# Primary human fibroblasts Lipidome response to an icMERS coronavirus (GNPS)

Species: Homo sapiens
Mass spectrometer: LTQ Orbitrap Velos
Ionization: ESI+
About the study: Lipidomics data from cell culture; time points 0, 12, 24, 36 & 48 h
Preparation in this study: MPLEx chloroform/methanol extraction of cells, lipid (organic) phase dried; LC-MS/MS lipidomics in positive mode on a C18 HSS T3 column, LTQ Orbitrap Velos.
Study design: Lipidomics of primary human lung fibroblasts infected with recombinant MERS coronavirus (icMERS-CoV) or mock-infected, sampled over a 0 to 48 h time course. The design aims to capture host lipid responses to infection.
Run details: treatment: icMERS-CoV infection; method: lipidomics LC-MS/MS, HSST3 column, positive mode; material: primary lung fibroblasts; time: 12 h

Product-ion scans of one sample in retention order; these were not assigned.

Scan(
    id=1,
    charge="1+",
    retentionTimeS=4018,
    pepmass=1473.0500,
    peak_mz=[877.5972, 873.6422, 898.8071, 1455.4056, 897.4087, 879.6158, 878.6327, 875.6295, 853.6017, 872.6648, 874.7091, 871.7103, 1385.5469, 854.6454, 870.9834, 602.7354, 601.7332, 881.7166, 851.8199, 576.1609, 1413.4869, 1395.2894],
    ab=[100, 91, 82, 73, 68, 63, 58, 52, 48, 43, 42, 41, 37, 34, 33, 32, 32, 29, 29, 28, 27, 27]
)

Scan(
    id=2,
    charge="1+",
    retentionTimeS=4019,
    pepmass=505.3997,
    peak_mz=[486.7387, 227.2555, 263.3282, 281.3098, 209.1917, 497.0086, 125.1220, 488.5456, 447.4888, 351.4095, 449.5247, 153.1375, 431.5035, 283.1224, 151.1927, 149.1717, 235.2961, 333.3879, 211.2411, 236.2234, 473.3636, 461.2896],
    ab=[100, 49, 46, 38, 33, 29, 28, 24, 19, 19, 19, 17, 15, 15, 14, 13, 13, 13, 13, 12, 12, 11]
)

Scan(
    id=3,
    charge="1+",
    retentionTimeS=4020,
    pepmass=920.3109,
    peak_mz=[184.0731, 221.0839, 225.0426, 239.0945, 149.0447, 299.0614, 295.1027, 281.0508, 167.0553, 355.0696, 369.1212, 313.1134, 207.0318, 550.5904, 285.0095, 209.0109, 359.0276, 227.0215, 147.0653],
    ab=[100, 88, 79, 57, 54, 49, 28, 27, 17, 12, 9, 6, 5, 5, 4, 4, 3, 3, 3]
)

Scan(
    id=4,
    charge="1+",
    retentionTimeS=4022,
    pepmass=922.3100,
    peak_mz=[184.0729, 225.0424, 221.0838, 149.0446, 239.0944, 299.0612, 281.0506, 295.1027, 226.0426, 167.0551, 222.0842, 524.5765, 227.0384, 223.0798, 240.0955, 300.0611, 241.0910, 301.0587, 355.0691, 296.1029, 283.0484, 297.1003],
    ab=[100, 63, 60, 47, 39, 33, 15, 14, 14, 14, 14, 12, 12, 12, 11, 9, 9, 7, 7, 7, 6, 6]
)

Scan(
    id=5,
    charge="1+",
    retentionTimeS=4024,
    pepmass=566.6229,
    peak_mz=[549.6840, 300.3498, 548.8548, 370.4341, 282.3537, 309.3426, 267.2770, 547.8469, 281.3373, 310.3676, 298.3726],
    ab=[100, 38, 21, 18, 11, 7, 7, 6, 6, 5, 4]
)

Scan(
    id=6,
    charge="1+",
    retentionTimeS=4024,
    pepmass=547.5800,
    peak_mz=[529.6738, 530.6299, 474.5158, 151.1432, 193.1625, 407.4855, 295.3573, 351.4187, 179.1385, 165.1703, 309.3654, 491.6927, 278.3392, 361.3575, 528.7773, 123.0689, 473.5736, 137.0862, 515.4942, 281.3290, 207.2419, 277.3018],
    ab=[100, 37, 16, 15, 12, 11, 10, 9, 9, 8, 8, 8, 7, 6, 6, 6, 6, 5, 5, 5, 4, 4]
)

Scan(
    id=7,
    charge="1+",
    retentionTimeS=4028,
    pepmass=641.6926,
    peak_mz=[524.6932, 525.4697],
    ab=[100, 5]
)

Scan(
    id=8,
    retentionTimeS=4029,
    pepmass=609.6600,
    peak_mz=[355.0980, 591.7253, 590.7924, 592.8104, 371.0733, 563.7314, 281.0566, 577.2331, 553.4995, 221.0433, 356.1570],
    ab=[100, 32, 29, 14, 6, 6, 5, 5, 4, 4, 3]
)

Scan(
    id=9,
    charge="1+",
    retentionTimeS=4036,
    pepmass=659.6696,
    peak_mz=[641.8250, 623.8008, 407.4779, 601.7183, 640.9719, 365.3562, 351.3945, 323.3477, 603.7640, 421.4829, 449.5421, 491.5989, 379.4512, 309.3543, 463.5214, 519.6617, 561.6478, 435.5140, 281.2860, 295.3277, 613.8176, 642.7479],
    ab=[100, 10, 10, 9, 9, 8, 8, 8, 8, 8, 8, 8, 8, 8, 7, 7, 7, 7, 7, 6, 6, 6]
)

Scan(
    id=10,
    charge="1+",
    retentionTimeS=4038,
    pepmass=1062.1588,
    peak_mz=[538.5911, 524.5757, 296.3310, 268.2997, 282.3155, 520.5812, 539.5945, 506.5654, 525.5793],
    ab=[100, 98, 18, 11, 9, 6, 5, 5, 5]
)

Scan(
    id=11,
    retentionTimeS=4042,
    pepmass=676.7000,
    peak_mz=[659.7626, 658.8024, 641.7214, 644.8056, 603.8055, 620.7148, 604.7545, 643.7697, 618.7739, 640.7426, 648.8471, 657.8659, 616.7328, 630.8395, 393.4652, 321.3813, 352.4024, 623.8804, 602.7205],
    ab=[100, 92, 16, 15, 8, 8, 8, 7, 7, 6, 6, 6, 5, 4, 3, 3, 3, 3, 3]
)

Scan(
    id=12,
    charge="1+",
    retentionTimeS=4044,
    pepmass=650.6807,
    peak_mz=[632.8004, 633.7214, 323.3482, 326.3583, 354.3974, 295.3019, 340.3828, 592.6729, 368.4296, 631.8677, 615.7055, 604.7225, 590.7386, 594.5817],
    ab=[100, 22, 18, 16, 13, 11, 9, 4, 4, 4, 3, 3, 3, 3]
)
